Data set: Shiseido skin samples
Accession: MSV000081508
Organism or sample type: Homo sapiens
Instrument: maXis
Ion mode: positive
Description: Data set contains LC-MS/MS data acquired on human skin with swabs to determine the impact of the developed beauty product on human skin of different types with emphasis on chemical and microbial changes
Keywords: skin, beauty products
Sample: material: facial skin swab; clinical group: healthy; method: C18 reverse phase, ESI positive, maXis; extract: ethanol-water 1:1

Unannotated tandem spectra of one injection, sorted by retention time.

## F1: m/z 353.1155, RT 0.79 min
133.017[13%],152.150[9%],157.082[11%],175.007[19%],183.031[11%],201.038[9%],209.066[6%],215.019[10%],219.049[12%],237.070[28%],238.066[5%],239.809[6%],255.039[8%],263.083[43%],265.045[11%],281.089[18%],307.111[100%],308.108[10%],309.123[9%],332.893[4%],351.150[9%]

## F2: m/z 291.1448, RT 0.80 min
88.041[1%],157.085[19%],158.085[5%],164.899[1%],174.058[1%],175.088[1%],192.060[1%],204.052[1%],246.042[3%],256.881[1%],273.164[1%],275.152[2%],289.116[2%],289.154[2%],291.141[100%]

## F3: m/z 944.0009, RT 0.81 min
157.062[11%],413.656[2%],606.662[7%],629.214[3%],713.278[8%],786.448[8%],820.843[2%],825.327[5%],834.633[9%],902.021[7%],943.993[100%]

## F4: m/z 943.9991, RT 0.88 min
361.968[8%],438.910[12%],457.929[6%],550.935[7%],600.911[3%],621.942[6%],707.299[7%],806.930[11%],943.992[100%]

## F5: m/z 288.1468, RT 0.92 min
101.045[7%],102.056[8%],111.084[5%],133.019[7%],146.087[7%],147.088[8%],148.060[6%],154.071[13%],155.065[9%],157.135[10%],193.053[7%],211.070[10%],228.121[46%],229.136[13%],241.029[5%],242.137[8%],260.044[8%],268.994[9%],269.152[13%],270.168[6%],286.095[7%],286.283[10%],288.147[100%]

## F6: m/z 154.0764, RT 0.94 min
87.030[34%],105.039[32%],106.992[4%],114.044[22%],125.084[3%],135.103[16%],151.037[14%],154.074[100%]

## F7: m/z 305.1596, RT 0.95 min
102.056[12%],157.077[5%],175.068[14%],191.057[14%],198.143[9%],209.048[15%],229.082[24%],259.074[11%],260.912[10%],263.898[17%],287.037[12%],289.005[23%],299.890[10%],303.071[8%],303.111[15%],305.159[100%]

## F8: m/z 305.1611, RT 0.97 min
102.092[15%],146.129[9%],157.084[19%],203.025[22%],237.062[16%],242.128[20%],260.037[23%],305.159[100%]

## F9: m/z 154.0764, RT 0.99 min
96.037[19%],106.991[14%],112.992[10%],116.005[8%],125.011[9%],135.105[9%],137.097[12%],154.077[100%]

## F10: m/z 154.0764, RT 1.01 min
74.931[9%],100.988[14%],105.041[14%],131.979[17%],134.064[21%],146.992[12%],154.076[100%]

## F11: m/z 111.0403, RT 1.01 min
90.526[100%],91.494[4%],97.055[12%],98.514[68%],99.533[72%]

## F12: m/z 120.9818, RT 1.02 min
84.961[100%],85.963[16%],102.972[41%],120.981[52%]

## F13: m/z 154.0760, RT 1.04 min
110.979[43%],111.056[59%],113.904[28%],133.013[52%],133.980[66%],134.060[72%],137.012[41%],141.046[100%]

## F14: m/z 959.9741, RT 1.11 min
318.026[44%],499.002[97%],501.041[100%],678.950[57%],727.737[78%],770.294[19%],774.340[17%],779.738[62%],825.746[25%],886.499[90%],919.189[23%],922.676[71%],925.608[88%],950.007[96%],957.970[99%],958.078[69%]

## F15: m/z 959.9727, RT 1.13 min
581.736[16%],601.956[6%],641.752[12%],662.148[14%],662.636[10%],677.983[12%],736.980[11%],789.659[11%],825.996[9%],830.732[13%],832.841[8%],836.726[5%],921.984[21%],936.141[4%],957.983[33%],959.971[100%]

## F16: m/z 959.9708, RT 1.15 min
486.786[31%],592.864[26%],593.217[60%],651.894[52%],740.747[30%],754.422[39%],763.326[37%],810.617[26%],825.957[29%],827.974[42%],832.809[33%],856.743[45%],867.600[31%],868.473[57%],884.759[20%],940.985[37%],956.125[37%],957.999[100%]

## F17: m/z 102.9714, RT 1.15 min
79.017[32%],79.049[30%],84.962[100%],100.068[7%],102.973[53%]

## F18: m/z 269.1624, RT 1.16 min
89.058[34%],92.084[12%],145.087[15%],153.091[20%],194.929[4%],195.122[23%],198.931[25%],207.120[37%],213.920[26%],222.158[22%],227.027[21%],234.950[25%],251.204[23%],252.972[54%],269.161[100%]

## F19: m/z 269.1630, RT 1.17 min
89.051[17%],89.063[21%],101.062[37%],145.086[45%],163.098[16%],172.998[11%],195.122[14%],207.122[18%],209.192[17%],214.914[17%],216.951[14%],229.038[16%],230.989[4%],234.951[26%],246.964[13%],248.987[16%],250.939[12%],252.968[46%],252.996[16%],253.311[6%],257.935[13%],269.161[100%]

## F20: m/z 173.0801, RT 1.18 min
133.974[17%],173.078[100%]

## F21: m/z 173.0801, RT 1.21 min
133.979[11%],154.085[10%],173.081[100%]

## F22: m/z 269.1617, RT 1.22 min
95.085[30%],107.073[35%],126.967[8%],133.082[34%],145.088[43%],151.101[34%],181.104[18%],207.120[9%],216.916[29%],216.956[5%],225.011[41%],227.030[20%],229.123[24%],229.221[38%],231.929[33%],234.944[31%],235.059[23%],252.965[100%],260.914[43%]

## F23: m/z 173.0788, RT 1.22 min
96.993[16%],132.045[31%],133.979[33%],154.055[53%],155.979[30%],173.076[100%]

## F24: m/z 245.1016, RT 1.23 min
111.122[22%],119.089[19%],133.044[21%],182.947[15%],199.089[13%],203.196[15%],229.122[16%],245.098[100%]

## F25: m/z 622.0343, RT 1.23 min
222.766[1%],227.078[7%],248.927[9%],267.963[7%],288.939[10%],289.944[10%],346.940[10%],356.964[9%],392.915[11%],400.838[7%],404.425[6%],412.299[10%],414.843[8%],418.808[7%],445.497[10%],455.977[4%],464.942[5%],466.883[9%],476.009[4%],519.997[4%],527.869[5%],537.531[11%],540.106[7%],540.759[6%],558.027[5%],576.842[4%],622.029[100%]

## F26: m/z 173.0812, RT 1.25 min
114.085[6%],128.019[6%],129.055[8%],150.014[14%],154.061[8%],155.111[9%],173.080[100%]

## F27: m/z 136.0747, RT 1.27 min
104.030[8%],136.074[100%]

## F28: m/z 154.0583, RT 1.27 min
91.055[22%],107.948[17%],125.000[31%],128.111[33%],136.070[26%],143.014[22%],154.058[100%]

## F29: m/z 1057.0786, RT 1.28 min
129.052[8%],136.079[6%],195.034[4%],481.353[6%],587.927[6%],644.679[4%],687.314[6%],808.811[10%],929.873[3%],934.545[6%],943.893[4%],943.992[100%],944.996[22%],958.067[3%],1024.967[5%],1039.988[6%]

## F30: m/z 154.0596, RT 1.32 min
106.991[56%],112.086[31%],119.035[46%],125.007[26%],133.981[100%],134.986[92%],135.942[29%],136.075[96%],136.952[32%],141.047[35%]

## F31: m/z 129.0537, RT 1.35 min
74.976[18%],110.065[26%],116.932[25%],129.052[100%]

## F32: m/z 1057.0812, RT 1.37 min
136.074[19%],137.067[7%],154.084[10%],519.005[7%],534.776[4%],675.956[6%],699.812[5%],782.066[9%],833.690[5%],881.967[5%],897.716[5%],914.058[5%],943.882[5%],943.987[100%],944.123[3%],944.995[15%],945.042[7%],945.293[4%],946.975[5%],967.748[3%],982.836[8%]

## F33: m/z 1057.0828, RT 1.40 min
136.076[35%],137.073[5%],154.080[7%],473.944[7%],708.172[6%],813.629[9%],814.737[6%],922.015[4%],923.008[5%],943.993[100%],945.016[14%],1015.953[4%]

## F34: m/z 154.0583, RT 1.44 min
112.849[5%],119.039[31%],125.011[22%],132.045[23%],134.983[20%],136.074[39%],138.025[13%],154.057[100%]

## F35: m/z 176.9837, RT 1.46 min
125.054[20%],131.972[5%],136.075[100%],141.960[15%],154.087[15%],155.097[18%],158.968[42%],159.971[23%],161.057[16%]

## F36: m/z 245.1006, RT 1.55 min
184.921[3%],198.960[23%],243.086[10%],245.100[100%]

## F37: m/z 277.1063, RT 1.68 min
170.067[13%],194.911[10%],198.933[10%],199.928[4%],203.915[16%],216.965[15%],230.931[11%],236.171[10%],241.043[8%],241.981[17%],242.921[11%],247.086[8%],252.971[16%],257.202[8%],257.988[3%],259.045[17%],259.096[8%],268.901[11%],275.119[18%],277.108[100%]

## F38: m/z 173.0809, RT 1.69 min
84.960[20%],119.950[19%],125.003[18%],150.016[29%],151.933[19%],154.055[61%],167.954[37%],173.078[100%]

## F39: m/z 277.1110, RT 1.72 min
101.063[96%],163.028[87%],181.039[86%],198.110[90%],198.927[24%],212.919[46%],215.059[72%],218.104[100%],230.925[77%],234.959[98%]

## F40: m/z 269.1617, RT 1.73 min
89.061[13%],89.088[20%],101.063[34%],107.077[6%],119.071[20%],133.087[47%],145.131[32%],157.083[13%],162.935[12%],189.114[10%],190.121[18%],215.033[16%],215.056[15%],218.892[17%],225.123[15%],228.932[15%],230.154[15%],234.954[12%],242.078[15%],251.201[20%],252.960[11%],253.115[12%],269.164[100%]

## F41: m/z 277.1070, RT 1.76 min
108.072[5%],163.026[3%],165.025[11%],198.937[11%],200.990[5%],205.127[6%],213.917[4%],231.068[6%],248.941[7%],258.248[7%],261.126[3%],277.108[100%]

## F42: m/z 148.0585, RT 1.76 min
88.953[17%],126.044[54%],139.052[100%]

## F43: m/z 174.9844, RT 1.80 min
115.035[32%],125.001[29%],156.966[34%],158.001[34%],158.967[21%],169.954[41%],174.987[100%]

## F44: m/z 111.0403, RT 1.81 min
88.025[25%],89.022[58%],91.030[10%],100.031[100%]

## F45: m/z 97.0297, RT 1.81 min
79.019[100%],79.053[38%]

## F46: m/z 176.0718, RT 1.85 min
106.991[19%],125.005[20%],132.036[23%],154.053[3%],156.965[25%],164.975[14%],176.070[100%]

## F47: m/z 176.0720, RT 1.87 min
97.969[4%],116.975[5%],118.995[4%],138.972[4%],141.958[7%],154.056[15%],154.150[2%],158.003[4%],158.959[3%],163.023[4%],176.070[100%]

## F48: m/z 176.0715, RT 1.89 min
97.968[12%],116.974[14%],128.948[16%],131.974[23%],140.962[20%],154.060[60%],154.087[18%],154.964[2%],156.965[33%],158.005[53%],158.970[25%],176.070[100%]

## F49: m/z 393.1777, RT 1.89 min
139.040[5%],166.058[4%],209.010[3%],217.097[4%],240.999[5%],249.104[2%],257.809[1%],259.006[3%],260.863[6%],281.136[4%],287.936[5%],310.273[4%],320.902[2%],326.008[1%],348.051[4%],356.431[2%],361.144[14%],362.210[3%],372.903[2%],374.840[1%],375.844[4%],389.399[1%],391.252[5%],393.175[100%]

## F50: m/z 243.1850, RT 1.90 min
102.093[26%],162.076[28%],193.150[19%],202.107[27%],210.215[26%],228.128[32%],243.186[100%]

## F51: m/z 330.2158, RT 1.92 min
101.062[7%],126.095[4%],133.086[10%],139.041[4%],145.086[5%],146.093[3%],195.145[3%],207.121[7%],211.018[4%],214.107[4%],247.121[4%],248.114[3%],275.859[3%],284.197[4%],285.164[4%],287.940[4%],294.917[3%],312.878[5%],312.925[4%],313.185[100%],313.260[7%],314.191[16%],315.093[3%],315.191[5%]
